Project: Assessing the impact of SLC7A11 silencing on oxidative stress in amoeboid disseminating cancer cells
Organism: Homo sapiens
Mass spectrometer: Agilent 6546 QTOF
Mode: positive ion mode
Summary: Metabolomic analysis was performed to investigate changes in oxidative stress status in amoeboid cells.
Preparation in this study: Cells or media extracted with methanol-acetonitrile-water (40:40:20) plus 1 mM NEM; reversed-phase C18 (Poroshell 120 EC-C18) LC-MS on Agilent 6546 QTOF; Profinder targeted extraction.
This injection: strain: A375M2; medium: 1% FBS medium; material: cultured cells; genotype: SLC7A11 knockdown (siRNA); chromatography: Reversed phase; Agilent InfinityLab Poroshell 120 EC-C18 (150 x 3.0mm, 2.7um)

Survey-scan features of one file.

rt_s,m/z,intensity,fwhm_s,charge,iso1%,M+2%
766,1188.762,9.0e3,6,-,-,-
766,1186.566,8.1e3,9,-,-,-
766,1188.659,7.6e3,4,-,-,-
766,1149.934,7.6e3,30,-,-,-
766,1136.463,7.3e3,8,-,-,-
766,1080.601,7.1e3,4,-,-,-
766,1082.690,6.5e3,4,-,-,-
766,1191.356,6.4e3,4,-,-,-
766,1155.568,5.9e3,7,-,-,-
766,1149.823,5.8e3,11,-,-,-
766,1190.657,5.5e3,7,2,83,-
766,1076.972,5.2e3,5,-,-,-
766,1149.716,5.1e3,17,-,-,-
766,1293.429,4.9e3,31,-,-,-
766,1188.564,4.8e3,9,-,-,-
767,1277.808,1.1e4,12,-,-,-
767,1190.961,9.2e3,4,-,-,-
767,1186.448,7.8e3,7,-,-,-
767,1022.748,7.5e3,7,-,-,-
767,1184.352,7.4e3,4,-,-,-
767,1186.768,7.2e3,6,-,-,-
767,1078.781,6.5e3,5,-,-,-
767,1186.463,6.1e3,14,-,-,-
767,1084.507,5.5e3,9,-,-,-
767,1184.565,5.1e3,9,-,-,-
767,1035.144,5.0e3,11,-,-,-
767,1077.063,4.6e3,6,-,-,-
768,1184.469,6.2e3,8,-,-,-
768,1155.260,5.8e3,7,-,-,-
768,1040.133,5.3e3,31,-,-,-
768,1278.201,5.3e3,10,-,-,-
768,1034.849,4.8e3,12,-,-,-
769,351.094,1.7e4,6,-,-,-
769,1141.042,5.6e3,8,-,-,-
770,1022.548,8.5e3,12,-,-,-
770,1155.704,6.3e3,34,-,-,-
770,1460.485,5.9e3,13,-,-,-
771,328.159,1.8e4,6,-,-,-
771,306.178,1.5e4,5,-,-,-
771,257.123,1.1e4,4,-,-,-
771,1022.134,6.2e3,8,2,130,-
771,1460.333,6.2e3,23,-,-,-
771,1022.345,6.0e3,28,-,-,-
771,648.748,4.9e3,80,-,-,-
771,1138.148,4.8e3,15,-,-,-
772,280.134,1.2e4,4,-,-,-
772,283.112,7.0e3,15,-,-,-
772,1022.925,6.2e3,10,-,-,-
772,126.053,6.1e3,54,-,-,-
772,1277.888,5.8e3,8,-,-,-
772,1160.143,5.3e3,6,-,-,-
772,1169.592,4.9e3,6,-,-,-
772,1300.403,4.7e3,5,-,-,-
773,296.157,1.1e4,5,-,-,-
773,1278.052,1.0e4,12,-,-,-
773,318.139,7.2e3,4,-,-,-
773,1034.943,6.3e3,6,-,-,-
773,1138.805,5.7e3,6,-,-,-
773,475.320,5.4e3,11,-,-,-
773,1300.013,5.2e3,14,-,-,-
773,1140.816,4.8e3,8,-,-,-
774,931.573,5.6e3,10,-,-,-
775,1136.601,5.6e3,5,-,-,-
775,1138.594,5.2e3,8,-,-,-
775,299.107,4.7e3,6,-,-,-
776,1181.579,5.1e3,12,-,-,-
776,1022.939,5.0e3,6,-,-,-
777,1221.898,9.1e3,6,-,-,-
777,1069.659,9.0e3,6,-,-,-
777,1069.785,8.8e3,7,-,-,-
777,1222.609,8.7e3,6,-,-,-
777,1222.202,7.6e3,7,-,-,-
777,1069.905,7.4e3,9,-,-,-
777,1425.549,6.5e3,4,2,95,-
777,1222.638,6.1e3,7,-,-,-
777,1022.744,6.1e3,8,-,-,-
777,1222.758,6.0e3,10,-,-,-
777,1299.776,5.5e3,23,-,-,-
777,1221.749,4.7e3,4,-,-,-
777,295.148,4.5e3,25,-,-,-
778,1222.471,1.6e4,6,-,-,-
778,1222.181,1.5e4,7,-,-,-
778,1222.326,1.5e4,6,-,-,-
778,1222.044,1.3e4,7,-,-,-
778,1069.527,1.1e4,7,-,-,-
778,1069.541,8.5e3,8,2,112,-
778,1425.718,8.3e3,5,-,-,-
778,1247.471,6.5e3,5,-,-,-
778,1277.677,6.0e3,25,2,108,-
778,1278.310,5.0e3,9,-,-,-
778,950.703,4.6e3,4,-,-,-
778,1158.144,4.5e3,12,-,-,-
779,581.167,1.3e4,8,-,-,-
779,1222.621,7.9e3,9,-,-,-
779,610.801,6.4e3,174,-,-,-
779,285.323,6.3e3,5,-,-,-
779,1425.873,6.1e3,6,-,-,-
779,1069.916,5.8e3,5,-,-,-
779,929.850,5.6e3,24,-,-,-
779,410.814,5.3e3,21,-,-,-
780,252.154,7.7e3,4,-,-,-
781,1222.485,8.6e3,6,-,-,-
781,1277.791,7.3e3,22,-,-,-
782,1136.260,7.3e3,26,-,-,-
782,1155.475,4.7e3,15,-,-,-
783,1278.047,7.9e3,31,-,-,-
783,1022.525,7.6e3,27,-,-,-
784,1155.593,5.6e3,27,-,-,-
785,523.174,1.5e4,7,-,-,-
786,483.182,9.3e3,5,-,-,-
786,174.056,8.0e3,5,-,-,-
786,1299.784,6.1e3,7,-,-,-
787,287.302,2.3e4,6,1,26,-
787,356.360,1.5e4,6,-,-,-
787,282.890,5.9e3,176,-,-,-
787,158.967,5.4e3,42,-,-,-
788,147.079,1.5e4,5,-,-,-
789,1022.442,5.3e3,15,-,-,-
789,1277.804,5.1e3,34,-,-,-
790,632.783,6.1e3,182,-,-,-
791,447.251,6.0e3,4,-,-,-
792,1460.339,4.6e3,8,-,-,-
793,346.255,1.3e4,5,-,-,-
793,626.765,5.0e3,54,-,-,-
793,1022.936,4.8e3,12,-,-,-
794,389.246,1.5e4,15,1,30,-
794,313.195,1.1e4,5,-,-,-
794,117.930,1.0e4,105,-,-,-
794,929.672,5.6e3,8,-,-,-
794,1277.644,5.2e3,10,-,-,-
795,118.946,4.9e3,85,-,-,-
795,1136.376,4.8e3,7,-,-,-
796,218.887,7.8e3,222,-,-,-
797,298.868,1.2e4,192,-,-,-
797,440.861,4.7e3,13,-,-,-
798,386.370,1.3e4,7,-,-,-
798,301.113,1.0e4,5,-,-,-
798,1136.151,6.7e3,26,-,-,-
798,929.571,4.9e3,24,-,-,-
798,190.084,4.5e3,4,-,-,-
799,374.901,7.7e3,130,-,-,-
800,372.149,1.0e4,9,-,-,-
800,1138.596,6.1e3,24,-,-,-
800,929.583,4.5e3,21,-,-,-
801,331.213,8.4e3,4,-,-,-
802,1138.364,5.0e3,18,-,-,-
802,396.881,4.6e3,20,-,-,-
803,221.187,8.4e3,10,-,-,-
803,401.210,4.6e3,12,-,-,-
804,353.312,8.2e3,5,-,-,-
804,1022.643,5.6e3,48,-,-,-
804,374.913,5.0e3,105,-,-,-
805,338.153,1.0e4,5,-,-,-
807,289.119,1.8e4,6,-,-,-
808,226.251,2.0e4,6,-,-,-
808,1277.932,5.1e3,6,-,-,-
809,240.266,1.8e4,6,-,-,-
810,340.317,1.1e4,8,-,-,-
810,1136.040,7.5e3,13,-,-,-
810,284.292,6.6e3,10,-,-,-
810,143.116,5.7e3,7,-,-,-
810,109.941,5.3e3,75,-,-,-
811,306.178,1.7e4,6,1,29,-
811,296.292,1.4e4,8,1,29,-
811,339.333,1.3e4,9,-,-,-
811,379.325,8.3e3,7,-,-,-
811,310.307,7.0e3,11,-,-,-
811,239.965,6.8e3,170,-,-,-
811,440.856,5.7e3,121,-,-,-
811,1136.030,5.3e3,9,-,-,-
811,1277.666,5.0e3,17,-,-,-
812,190.084,1.4e4,6,-,-,-
812,633.331,1.2e4,5,-,-,-
812,344.134,1.2e4,6,-,-,-
812,315.175,9.3e3,9,-,-,-
812,340.336,5.6e3,8,-,-,-
812,1022.532,5.3e3,22,-,-,-
816,357.085,1.6e4,6,-,-,-
816,160.041,5.6e3,4,-,-,-
817,301.318,1.3e4,7,-,-,-
817,1278.168,4.9e3,14,-,-,-
818,654.771,4.9e3,32,-,-,-
818,158.967,4.7e3,13,-,-,-
819,507.146,5.4e3,5,-,-,-
819,387.232,4.7e3,12,-,-,-
819,372.867,4.7e3,65,-,-,-
820,588.819,8.1e3,67,-,-,-
820,375.166,8.1e3,4,-,-,-
820,461.267,6.2e3,17,-,-,-
820,493.012,5.4e3,4,-,-,-
820,343.329,5.2e3,4,-,-,-
821,610.809,4.9e3,13,-,-,-
821,320.157,4.8e3,4,-,-,-
823,398.128,1.6e4,6,1,26,-
823,483.423,6.5e3,5,-,-,-
823,176.978,4.6e3,44,-,-,-
824,396.882,4.9e3,8,-,-,-
825,202.923,1.1e4,263,-,-,-
825,285.323,8.9e3,7,-,-,-
826,588.821,7.0e3,96,-,-,-
